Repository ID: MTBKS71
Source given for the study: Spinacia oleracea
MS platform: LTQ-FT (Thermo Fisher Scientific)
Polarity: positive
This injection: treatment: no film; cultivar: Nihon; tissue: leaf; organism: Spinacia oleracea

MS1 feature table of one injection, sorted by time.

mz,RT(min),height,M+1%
614.263,17.31,1.6e4,-
349.489,17.31,1.3e4,-
255.091,17.31,1.2e4,-
350.117,17.35,2.1e4,-
552.839,17.35,1.3e4,-
691.079,17.35,1.0e4,-
614.293,17.35,9.3e3,-
552.865,17.35,7.3e3,-
339.129,17.38,1.2e4,-
502.583,17.41,1.1e4,-
381.036,17.41,9.2e3,-
298.796,17.47,2.6e4,59
547.455,17.47,2.6e4,55
614.274,17.47,2.3e4,-
789.777,17.47,1.9e4,-
552.848,17.47,1.7e4,-
394.897,17.47,1.4e4,-
921.397,17.47,1.4e4,-
460.711,17.47,1.3e4,-
425.271,17.47,1.3e4,-
502.595,17.47,1.2e4,-
657.145,17.47,1.0e4,-
352.139,17.47,1.0e4,-
469.354,17.47,9.4e3,-
249.206,17.47,9.2e3,-
551.854,17.47,8.8e3,-
691.067,17.50,2.1e4,-
552.857,17.50,1.8e4,-
308.472,17.50,1.7e4,-
656.744,17.50,1.7e4,-
547.288,17.50,1.6e4,142
1105.684,17.50,1.4e4,-
921.416,17.50,1.3e4,-
502.602,17.50,1.3e4,-
411.671,17.50,1.3e4,-
656.945,17.50,1.2e4,-
460.717,17.50,1.2e4,-
425.279,17.50,1.2e4,-
309.998,17.50,9.2e3,-
368.579,17.50,8.6e3,-
614.303,17.52,2.0e4,-
394.910,17.52,1.2e4,-
656.543,17.52,8.3e3,-
368.585,17.52,7.3e3,-
205.096,17.55,1.4e4,-
1062.471,17.58,1.9e4,89
708.983,17.58,1.3e4,-
394.889,17.58,8.7e3,-
521.202,17.58,8.2e3,-
460.704,17.58,7.4e3,-
710.194,17.60,1.3e4,-
231.170,17.60,7.9e3,-
246.124,17.63,2.2e4,-
667.853,17.63,1.3e4,65
811.279,17.63,1.1e4,-
1305.789,17.63,7.4e3,-
593.199,17.66,2.3e4,-
691.080,17.66,2.1e4,-
614.294,17.66,1.8e4,-
552.872,17.66,1.7e4,-
502.609,17.66,1.2e4,-
425.287,17.66,1.1e4,-
541.281,17.69,9.3e3,-
633.500,17.69,8.2e3,-
791.645,17.71,2.0e4,-
791.895,17.71,1.6e4,-
406.135,17.71,1.2e4,-
394.893,17.71,1.0e4,-
502.589,17.71,1.0e4,-
791.394,17.71,8.4e3,-
269.801,17.71,8.0e3,-
359.735,17.71,7.6e3,-
359.737,17.71,7.2e3,-
308.001,17.71,7.2e3,-
389.108,17.74,1.7e4,-
381.036,17.74,7.9e3,-
550.178,17.77,1.6e4,-
266.233,17.77,8.1e3,-
369.166,17.80,2.2e4,-
503.214,17.80,1.6e4,-
691.042,17.84,1.5e4,-
552.836,17.84,1.2e4,-
540.948,17.87,2.6e4,-
1124.685,17.87,1.0e4,-
673.142,17.87,1.0e4,-
394.887,17.87,9.4e3,-
502.580,17.87,9.3e3,-
789.766,17.90,1.4e4,-
567.705,17.90,1.3e4,-
1095.278,17.93,2.6e4,-
1095.077,17.93,2.0e4,-
833.410,17.93,1.5e4,-
394.894,17.93,1.0e4,-
425.270,17.93,1.0e4,-
473.202,17.93,9.8e3,-
567.504,17.93,8.9e3,-
308.001,17.93,8.4e3,-
368.569,17.93,8.3e3,-
309.998,17.93,8.0e3,-
1095.680,17.96,2.5e4,-
1095.479,17.96,2.5e4,-
658.536,17.96,1.3e4,-
1095.879,17.96,1.1e4,-
658.334,17.96,8.9e3,-
614.283,17.99,2.2e4,-
502.601,17.99,1.2e4,-
425.280,17.99,1.2e4,-
658.737,17.99,1.1e4,-
460.716,17.99,1.1e4,-
921.412,17.99,1.1e4,-
791.044,18.02,2.5e4,75
379.039,18.02,2.4e4,-
550.178,18.02,2.3e4,-
552.839,18.02,1.3e4,-
394.888,18.02,1.1e4,-
1105.661,18.02,1.0e4,-
460.701,18.02,9.5e3,-
921.388,18.05,1.0e4,-
490.025,18.08,2.6e4,-
489.774,18.08,1.8e4,76
691.049,18.08,1.7e4,-
1106.677,18.08,1.7e4,-
1106.476,18.08,1.5e4,-
392.221,18.08,1.3e4,-
642.223,18.08,1.1e4,-
1135.324,18.08,1.0e4,-
789.759,18.11,1.2e4,-
1106.280,18.11,1.0e4,-
1106.875,18.11,8.2e3,-
614.269,18.14,1.7e4,-
552.847,18.14,1.3e4,-
803.225,18.17,2.6e4,36
909.367,18.17,1.3e4,45
789.778,18.17,1.3e4,-
502.589,18.17,1.0e4,-
960.459,18.17,7.5e3,-
552.851,18.20,1.1e4,-
318.119,18.20,1.0e4,-
579.959,18.23,2.8e4,-
695.549,18.23,2.3e4,35
580.127,18.23,1.8e4,-
288.135,18.23,1.3e4,-
691.041,18.23,1.3e4,-
580.293,18.23,1.3e4,-
696.351,18.23,1.1e4,-
249.206,18.23,8.6e3,-
389.108,18.23,8.2e3,-
502.580,18.29,8.6e3,-
1053.717,18.33,1.8e4,155
674.143,18.33,1.6e4,-
266.233,18.33,7.9e3,-
236.184,18.36,1.9e4,-
674.341,18.36,1.1e4,-
883.820,18.36,1.1e4,-
350.117,18.39,2.2e4,-
369.166,18.39,2.2e4,-
432.246,18.39,1.3e4,-
789.743,18.39,1.1e4,-
951.265,18.39,1.1e4,-
552.831,18.39,1.0e4,-
425.257,18.39,9.6e3,-
457.113,18.42,1.6e4,-
1120.733,18.42,7.7e3,-
368.568,18.42,7.4e3,-
440.149,18.48,2.2e4,-
394.900,18.48,1.0e4,-
341.162,18.51,1.4e4,-
519.172,18.51,1.4e4,-
818.270,18.51,7.6e3,-
728.369,18.54,2.7e4,-
728.118,18.54,1.6e4,-
620.081,18.54,1.1e4,-
810.889,18.54,1.1e4,-
266.233,18.54,7.5e3,-
728.620,18.57,2.4e4,-
691.049,18.57,2.3e4,-
350.117,18.57,2.0e4,25
1117.691,18.57,1.8e4,-
1117.895,18.57,1.5e4,-
1053.718,18.57,1.3e4,-
502.583,18.57,1.3e4,-
1117.293,18.57,1.1e4,-
469.354,18.57,1.1e4,32
425.263,18.57,8.5e3,-
496.266,18.57,8.4e3,-
539.581,18.57,7.4e3,-
614.308,18.59,2.7e4,-
691.093,18.59,2.7e4,-
502.615,18.59,1.8e4,-
1117.490,18.59,1.4e4,-
472.057,18.59,9.8e3,-
573.314,18.62,1.5e4,-
472.256,18.62,1.2e4,-
921.416,18.62,1.2e4,-
589.819,18.62,1.0e4,-
1123.681,18.65,1.5e4,-
541.277,18.65,9.3e3,-
350.117,18.68,2.3e4,-
541.281,18.68,1.4e4,-
551.353,18.68,1.2e4,-
